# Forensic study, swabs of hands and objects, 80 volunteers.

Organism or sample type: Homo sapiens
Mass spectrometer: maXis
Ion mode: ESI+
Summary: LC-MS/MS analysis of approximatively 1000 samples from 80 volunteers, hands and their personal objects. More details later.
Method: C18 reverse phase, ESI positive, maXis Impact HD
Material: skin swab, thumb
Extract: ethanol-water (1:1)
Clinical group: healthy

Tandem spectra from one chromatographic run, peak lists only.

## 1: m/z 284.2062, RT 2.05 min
    284.2043 : 100.0
    240.0821 : 51.8
    239.1457 : 95.8
    224.1391 : 42.6
    199.0760 : 42.6
    189.0549 : 52.5
    177.1086 : 41.8
    153.1187 : 50.3
    139.1044 : 44.7
    130.0633 : 47.5
    125.1035 : 46.8
    111.1148 : 50.3
    103.0727 : 51.1
    89.0615 : 45.4

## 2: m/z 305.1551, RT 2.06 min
    305.1533 : 100.0
    303.1538 : 21.1
    303.1410 : 18.1
    287.1243 : 18.8
    277.0815 : 21.1
    235.0390 : 24.8
    229.0795 : 22.5
    227.0621 : 20.1
    217.0650 : 20.8
    165.0870 : 19.5
    146.0395 : 19.1
    136.0778 : 20.5
    129.0157 : 22.8
    101.0595 : 20.5

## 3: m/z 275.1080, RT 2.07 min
    275.1084 : 89.4
    259.1748 : 71.8
    257.0892 : 82.4
    251.1161 : 65.9
    251.0343 : 69.4
    235.0148 : 75.3
    217.1159 : 100.0
    216.1232 : 75.3
    209.1174 : 69.4
    204.0716 : 72.9
    195.0966 : 65.9
    162.0361 : 77.6
    159.1194 : 64.7
    145.0396 : 75.3

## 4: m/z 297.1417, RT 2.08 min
    297.1431 : 100.0
    282.1343 : 41.2
    279.1312 : 56.2
    257.2614 : 42.5
    255.1328 : 52.3
    255.0121 : 41.2
    230.0616 : 41.8
    180.9949 : 48.4
    177.0849 : 41.8
    175.0881 : 46.4
    167.1091 : 41.8
    136.1127 : 41.8
    130.0657 : 43.1
    83.1016 : 43.8

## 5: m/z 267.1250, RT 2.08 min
    267.1283 : 100.0
    258.0655 : 24.7
    249.1637 : 26.6
    244.0194 : 21.2
    239.1438 : 20.1
    237.1131 : 19.3
    207.1443 : 22.8
    178.0465 : 24.7
    152.0580 : 19.7
    138.0561 : 21.6
    136.0756 : 23.5
    118.0942 : 18.5
    114.0912 : 27.8
    99.0423 : 23.2

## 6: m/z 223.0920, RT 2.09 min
    223.0896 : 100.0
    209.1003 : 26.6
    209.0227 : 20.9
    201.0924 : 24.5
    198.1350 : 25.5
    197.0843 : 18.1
    189.0114 : 18.8
    177.9724 : 18.4
    177.0031 : 23.4
    175.9626 : 20.2
    145.0636 : 21.3
    121.0483 : 18.1
    119.0532 : 18.1
    108.0891 : 22.7

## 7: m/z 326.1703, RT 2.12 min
    326.1701 : 100.0
    297.1716 : 26.0
    281.1570 : 24.7
    280.1682 : 71.1
    267.1400 : 24.3
    265.1543 : 26.8
    262.1566 : 26.8
    228.1241 : 24.3
    180.9603 : 26.0
    173.0870 : 33.5
    120.0791 : 23.9
    110.0676 : 26.8
    98.9870 : 28.4
    78.8695 : 25.5

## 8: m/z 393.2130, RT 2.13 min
    393.2108 : 100.0
    353.1766 : 54.1
    329.0586 : 45.1
    321.1019 : 48.4
    303.0777 : 56.5
    282.1111 : 45.1
    244.0972 : 57.4
    239.0641 : 48.4
    232.1470 : 54.9
    226.1169 : 56.5
    219.1380 : 64.7
    195.1023 : 43.4
    180.0282 : 47.5
    149.0211 : 100.0

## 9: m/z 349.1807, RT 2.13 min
    349.1832 : 95.8
    346.6950 : 35.2
    294.0102 : 28.2
    235.0272 : 27.7
    209.1693 : 31.4
    191.0805 : 27.7
    186.0887 : 34.7
    185.0807 : 100.0
    170.0458 : 30.5
    167.0675 : 27.7
    149.0580 : 28.6
    143.1046 : 27.7
    139.1186 : 33.3
    101.0546 : 27.2

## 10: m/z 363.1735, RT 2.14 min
    363.1772 : 27.4
    361.2046 : 23.4
    305.0878 : 29.0
    303.1443 : 100.0
    302.7451 : 24.2
    300.2220 : 26.6
    286.8718 : 24.2
    256.1178 : 24.6
    251.1474 : 27.0
    211.0708 : 28.6
    205.0238 : 23.0
    181.0504 : 38.7
    167.0621 : 26.2
    158.0878 : 24.6

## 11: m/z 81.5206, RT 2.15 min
    79.0177 : 100.0

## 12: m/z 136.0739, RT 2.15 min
    113.9616 : 95.8
    91.0536 : 100.0
